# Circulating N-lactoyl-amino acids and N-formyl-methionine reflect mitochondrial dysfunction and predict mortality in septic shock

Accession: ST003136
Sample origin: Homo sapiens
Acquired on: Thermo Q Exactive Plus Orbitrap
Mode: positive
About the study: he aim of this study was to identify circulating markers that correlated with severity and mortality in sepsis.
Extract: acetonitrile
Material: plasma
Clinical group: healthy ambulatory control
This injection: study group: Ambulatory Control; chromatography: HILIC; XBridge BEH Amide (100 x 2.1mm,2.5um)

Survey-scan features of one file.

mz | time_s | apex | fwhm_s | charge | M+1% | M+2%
349.017 | 402 | 6.1e5 | 25 | - | - | -
77.800 | 402 | 3.3e5 | 6 | - | - | -
205.082 | 402 | 2.5e5 | 16 | - | - | -
175.071 | 402 | 2.4e5 | 7 | - | - | -
75.946 | 402 | 2.1e5 | 8 | - | - | -
73.398 | 402 | 1.9e5 | 6 | - | - | -
203.103 | 402 | 1.9e5 | 5 | - | - | -
70.065 | 402 | 1.9e5 | 7 | - | - | -
85.076 | 402 | 1.8e5 | 14 | - | - | -
73.273 | 403 | 1.1e6 | 7 | - | - | -
166.026 | 403 | 1.0e6 | 6 | - | - | -
507.055 | 403 | 7.3e5 | 5 | - | - | -
175.031 | 403 | 7.1e5 | 6 | - | - | -
339.036 | 403 | 7.0e5 | 8 | - | - | -
390.082 | 403 | 6.5e5 | 5 | - | - | -
627.128 | 403 | 6.2e5 | 6 | - | - | -
146.044 | 403 | 5.4e5 | 7 | - | - | -
376.064 | 403 | 3.4e5 | 6 | - | - | -
73.399 | 403 | 3.3e5 | 5 | - | - | -
676.047 | 403 | 3.0e5 | 6 | - | - | -
176.055 | 403 | 2.8e5 | 7 | - | - | -
73.524 | 403 | 2.7e5 | 7 | - | - | -
101.047 | 403 | 1.7e5 | 6 | - | - | -
331.547 | 404 | 1.2e6 | 5 | - | - | -
371.075 | 404 | 1.2e6 | 7 | - | - | -
661.584 | 404 | 1.1e6 | 5 | - | - | -
328.082 | 404 | 5.8e5 | 5 | - | - | -
429.012 | 404 | 5.7e5 | 9 | - | - | -
498.060 | 404 | 5.3e5 | 5 | - | - | -
82.759 | 404 | 4.6e5 | 6 | - | - | -
683.064 | 404 | 4.6e5 | 12 | - | - | -
74.060 | 404 | 2.8e5 | 13 | - | - | -
515.036 | 404 | 2.8e5 | 6 | - | - | -
369.001 | 404 | 2.4e5 | 20 | - | - | -
217.082 | 404 | 1.5e5 | 17 | - | - | -
307.114 | 405 | 8.7e5 | 6 | - | - | -
80.049 | 405 | 3.9e5 | 17 | - | - | -
83.060 | 405 | 3.7e5 | 33 | - | - | -
203.139 | 406 | 3.3e5 | 14 | - | - | -
315.268 | 406 | 1.8e5 | 15 | - | - | -
149.023 | 407 | 2.1e5 | 40 | - | - | -
124.037 | 407 | 1.6e5 | 21 | - | - | -
351.013 | 407 | 1.4e5 | 21 | - | - | -
419.177 | 407 | 1.1e5 | 9 | - | - | -
937.207 | 407 | 9.9e4 | 6 | - | - | -
975.153 | 409 | 1.2e5 | 9 | 1 | 51 | -
104.107 | 409 | 9.9e4 | 45 | - | - | -
145.097 | 409 | 9.1e4 | 8 | - | - | -
314.997 | 409 | 8.2e4 | 9 | - | - | -
166.086 | 409 | 6.3e4 | 22 | - | - | -
192.050 | 409 | 6.0e4 | 80 | - | - | -
171.169 | 410 | 3.9e5 | 30 | - | - | -
75.055 | 410 | 3.5e5 | 6 | - | - | -
315.110 | 410 | 2.6e5 | 14 | - | - | -
146.118 | 410 | 5.0e4 | 8 | - | - | -
122.081 | 411 | 5.1e5 | 7 | - | - | -
393.057 | 411 | 3.7e5 | 16 | - | - | -
318.088 | 411 | 3.6e5 | 16 | - | - | -
317.056 | 411 | 3.5e5 | 251 | - | - | -
346.020 | 411 | 2.5e5 | 23 | - | - | -
315.115 | 411 | 1.6e5 | 12 | - | - | -
157.061 | 411 | 1.5e5 | 55 | - | - | -
132.102 | 411 | 1.1e5 | 101 | - | - | -
315.034 | 411 | 8.8e4 | 7 | - | - | -
312.156 | 411 | 7.4e4 | 18 | - | - | -
153.066 | 411 | 6.0e4 | 11 | - | - | -
146.081 | 411 | 6.0e4 | 500 | - | - | -
677.052 | 411 | 5.9e4 | 13 | - | - | -
997.137 | 411 | 5.6e4 | 14 | - | - | -
310.132 | 411 | 5.1e4 | 19 | - | - | -
523.072 | 411 | 5.1e4 | 14 | - | - | -
279.102 | 411 | 4.3e4 | 22 | - | - | -
278.105 | 411 | 4.2e4 | 22 | - | - | -
329.201 | 412 | 9.7e5 | 6 | - | - | -
403.084 | 412 | 2.3e5 | 6 | - | - | -
88.039 | 412 | 1.4e5 | 13 | - | - | -
315.273 | 412 | 1.1e5 | 9 | - | - | -
409.104 | 412 | 1.0e5 | 6 | - | - | -
161.038 | 412 | 9.5e4 | 9 | - | - | -
277.103 | 412 | 8.6e4 | 6 | - | - | -
450.994 | 412 | 7.4e4 | 12 | - | - | -
312.057 | 412 | 6.3e4 | 6 | - | - | -
328.198 | 412 | 6.1e4 | 7 | - | - | -
355.113 | 412 | 6.1e4 | 5 | - | - | -
668.102 | 412 | 6.0e4 | 17 | - | - | -
160.080 | 412 | 5.7e4 | 5 | - | - | -
109.076 | 412 | 4.3e4 | 38 | - | - | -
473.149 | 413 | 4.3e5 | 6 | - | - | -
451.167 | 413 | 3.6e5 | 6 | - | - | -
85.040 | 413 | 1.9e5 | 453 | - | - | -
351.188 | 413 | 8.8e4 | 6 | - | - | -
135.096 | 413 | 5.8e4 | 36 | - | - | -
394.054 | 413 | 4.8e4 | 7 | - | - | -
120.066 | 414 | 2.2e5 | 38 | - | - | -
629.152 | 414 | 2.1e5 | 14 | - | - | -
351.213 | 414 | 1.9e5 | 5 | - | - | -
314.894 | 414 | 1.8e5 | 17 | - | - | -
172.097 | 414 | 9.8e4 | 37 | - | - | -
364.142 | 414 | 9.2e4 | 20 | - | - | -
109.060 | 414 | 8.8e4 | 38 | - | - | -
